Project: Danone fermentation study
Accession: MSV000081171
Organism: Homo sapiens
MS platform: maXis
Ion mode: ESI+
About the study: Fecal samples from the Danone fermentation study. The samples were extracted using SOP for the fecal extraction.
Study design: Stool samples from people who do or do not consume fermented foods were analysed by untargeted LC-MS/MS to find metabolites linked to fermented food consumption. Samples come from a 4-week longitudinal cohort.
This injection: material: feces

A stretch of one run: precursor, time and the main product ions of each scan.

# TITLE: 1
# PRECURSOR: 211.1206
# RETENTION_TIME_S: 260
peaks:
- 79.0408 = 115
- 105.0311 = 190
- 112.0457 = 81
- 120.0796 = 96
- 130.0879 = 218
- 141.0135 = 62
- 149.0588 = 999
- 151.0653 = 59
- 155.0934 = 65
- 165.1234 = 53
- 182.1008 = 53
- 183.0779 = 78
- 187.9172 = 75
- 193.1148 = 81
- 195.1301 = 78
- 209.0918 = 72

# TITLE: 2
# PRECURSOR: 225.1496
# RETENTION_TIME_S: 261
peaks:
- 118.9241 = 81
- 121.1007 = 93
- 139.0511 = 78
- 141.9774 = 65
- 143.1221 = 84
- 147.0433 = 93
- 155.0669 = 68
- 157.0765 = 106
- 171.0329 = 109
- 180.0156 = 75
- 180.1049 = 75
- 181.0312 = 68
- 185.0872 = 100
- 192.0936 = 96
- 193.1011 = 100
- 194.1338 = 131
- 196.1052 = 72
- 197.0847 = 68
- 201.9522 = 109
- 202.1010 = 106
- 203.1071 = 308
- 206.1233 = 62
- 207.1264 = 62
- 208.9751 = 68
- 209.0054 = 81
- 209.1418 = 62
- 215.0702 = 103
- 225.1508 = 999

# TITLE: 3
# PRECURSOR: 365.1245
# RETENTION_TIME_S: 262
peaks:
- 95.0867 = 500
- 96.0732 = 422
- 96.0871 = 390
- 105.0339 = 390
- 109.1002 = 359
- 123.0386 = 343
- 129.0911 = 359
- 161.0982 = 390
- 165.0942 = 547
- 168.0724 = 500
- 173.1260 = 359
- 189.1122 = 468
- 194.1179 = 453
- 205.1255 = 375
- 222.0512 = 375
- 240.9719 = 390
- 243.0979 = 390
- 249.1327 = 484
- 269.0791 = 359
- 312.8689 = 687
- 327.1531 = 547
- 327.2405 = 375
- 345.2091 = 562
- 347.3016 = 406
- 363.1732 = 749
- 363.2141 = 999
- 363.2552 = 437
- 363.3002 = 593

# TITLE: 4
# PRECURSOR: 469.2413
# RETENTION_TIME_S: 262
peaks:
- 111.0781 = 72
- 125.0945 = 69
- 147.1171 = 80
- 157.0859 = 141
- 158.0605 = 72
- 169.0844 = 69
- 195.1038 = 72
- 208.1075 = 80
- 215.0272 = 74
- 219.0531 = 77
- 245.1370 = 105
- 259.2220 = 103
- 261.1057 = 90
- 262.1213 = 95
- 271.1497 = 90
- 309.1092 = 85
- 334.7120 = 87
- 348.2234 = 72
- 371.2889 = 77
- 373.2599 = 87
- 425.1946 = 72
- 447.1266 = 92
- 449.2711 = 90
- 450.3216 = 74
- 461.6684 = 87
- 466.2788 = 87
- 467.2202 = 126
- 469.2403 = 999

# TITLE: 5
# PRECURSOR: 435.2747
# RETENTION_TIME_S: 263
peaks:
- 90.9806 = 72
- 95.0479 = 59
- 95.0863 = 55
- 119.0882 = 65
- 131.0695 = 47
- 167.0689 = 51
- 175.1498 = 47
- 191.0590 = 49
- 209.0810 = 49
- 213.1079 = 61
- 234.1245 = 53
- 249.1451 = 49
- 265.0839 = 59
- 277.1412 = 70
- 293.1664 = 53
- 294.1326 = 49
- 301.0535 = 63
- 316.1375 = 57
- 335.1314 = 70
- 345.1844 = 63
- 369.1481 = 63
- 414.1983 = 49
- 424.1430 = 59
- 431.3163 = 65
- 432.2599 = 68
- 433.2171 = 78
- 433.2574 = 348
- 435.2692 = 999

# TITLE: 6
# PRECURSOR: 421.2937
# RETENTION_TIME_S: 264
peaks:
- 130.0641 = 276
- 138.0961 = 75
- 161.0964 = 98
- 175.0788 = 72
- 178.1307 = 101
- 180.9913 = 86
- 212.1433 = 107
- 219.1776 = 75
- 245.1258 = 72
- 251.1384 = 101
- 259.0899 = 69
- 275.3076 = 69
- 293.1360 = 81
- 293.1863 = 78
- 337.1093 = 89
- 349.1976 = 72
- 355.1497 = 72
- 361.1348 = 78
- 365.1452 = 75
- 376.2247 = 112
- 381.0753 = 78
- 403.2872 = 109
- 405.1384 = 89
- 419.1717 = 179
- 419.2029 = 288
- 419.2429 = 452
- 419.2768 = 262
- 421.2975 = 999

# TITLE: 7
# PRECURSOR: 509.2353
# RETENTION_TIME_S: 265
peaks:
- 149.0606 = 77
- 161.0976 = 83
- 168.1115 = 77
- 210.1424 = 97
- 221.0141 = 92
- 240.9796 = 89
- 249.1459 = 106
- 254.0979 = 80
- 287.1417 = 77
- 299.1240 = 117
- 307.1842 = 83
- 316.1076 = 86
- 319.1505 = 152
- 337.0293 = 115
- 337.1125 = 97
- 337.1694 = 77
- 360.0521 = 92
- 363.1176 = 77
- 453.3183 = 106
- 484.3011 = 83
- 489.1331 = 94
- 505.2494 = 89
- 506.2751 = 146
- 506.3233 = 129
- 506.3558 = 215
- 507.2504 = 266
- 507.2886 = 192
- 509.2343 = 999

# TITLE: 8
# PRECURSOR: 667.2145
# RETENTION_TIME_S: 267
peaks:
- 337.1047 = 592
- 338.1123 = 146
- 339.1056 = 68
- 353.1009 = 999
- 354.1064 = 141
- 355.1067 = 93

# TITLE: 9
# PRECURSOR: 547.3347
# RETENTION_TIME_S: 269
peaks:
- 167.0782 = 89
- 214.9952 = 75
- 227.1224 = 179
- 233.0757 = 157
- 233.1140 = 82
- 237.1172 = 112
- 245.1397 = 87
- 263.0570 = 85
- 281.0701 = 87
- 283.2079 = 77
- 296.0754 = 77
- 321.2012 = 82
- 331.7464 = 87
- 336.1889 = 77
- 337.0483 = 107
- 337.1039 = 999
- 338.1060 = 226
- 357.2149 = 80
- 421.2539 = 94
- 422.2594 = 186
- 427.2713 = 77
- 434.8555 = 82
- 473.2852 = 94
- 496.2672 = 102
- 501.8270 = 104
- 544.2451 = 80
- 545.2689 = 124
- 545.3254 = 244

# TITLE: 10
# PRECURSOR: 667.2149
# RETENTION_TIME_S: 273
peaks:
- 101.0579 = 42
- 129.0561 = 47
- 185.1289 = 52
- 211.1407 = 42
- 240.1858 = 40
- 261.1139 = 47
- 279.2274 = 43
- 299.1357 = 40
- 334.1914 = 46
- 335.1815 = 234
- 335.2138 = 177
- 337.1046 = 999
- 338.1073 = 105
- 351.2180 = 47
- 353.0959 = 619
- 353.1998 = 59
- 354.1098 = 152
- 355.0985 = 50
- 364.2431 = 49
- 438.2636 = 53
- 453.1505 = 52
- 491.0913 = 59
- 524.3120 = 46
- 603.0997 = 43
- 632.2538 = 46
- 664.4515 = 42
- 665.3662 = 60
- 665.4464 = 75

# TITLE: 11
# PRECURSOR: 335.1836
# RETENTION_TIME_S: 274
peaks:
- 79.0528 = 47
- 85.0993 = 40
- 93.0739 = 49
- 95.0828 = 49
- 133.0995 = 44
- 135.0818 = 49
- 142.1293 = 44
- 143.0870 = 65
- 149.0606 = 214
- 150.0663 = 47
- 155.0961 = 40
- 157.0989 = 40
- 163.8314 = 54
- 182.1228 = 51
- 230.0569 = 44
- 235.0939 = 73
- 258.0694 = 42
- 262.2240 = 42
- 263.1309 = 47
- 274.8781 = 51
- 279.2281 = 149
- 286.0799 = 45
- 314.6826 = 51
- 321.0777 = 80
- 331.7748 = 47
- 333.1664 = 118
- 333.2931 = 44
- 335.1856 = 999

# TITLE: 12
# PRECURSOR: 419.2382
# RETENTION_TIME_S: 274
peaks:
- 108.0427 = 42
- 126.0527 = 44
- 153.0893 = 54
- 159.0827 = 88
- 168.1043 = 58
- 172.1190 = 54
- 180.9925 = 44
- 187.1464 = 46
- 189.0903 = 48
- 189.1182 = 52
- 245.1342 = 98
- 251.0924 = 52
- 276.2304 = 52
- 289.1072 = 46
- 295.0854 = 42
- 298.9549 = 56
- 302.1825 = 50
- 317.1313 = 52
- 337.1028 = 44
- 340.2203 = 63
- 363.3982 = 59
- 371.2094 = 61
- 399.2388 = 63
- 404.2047 = 44
- 417.2076 = 81
- 417.2505 = 92
- 417.2890 = 59
- 419.2427 = 999
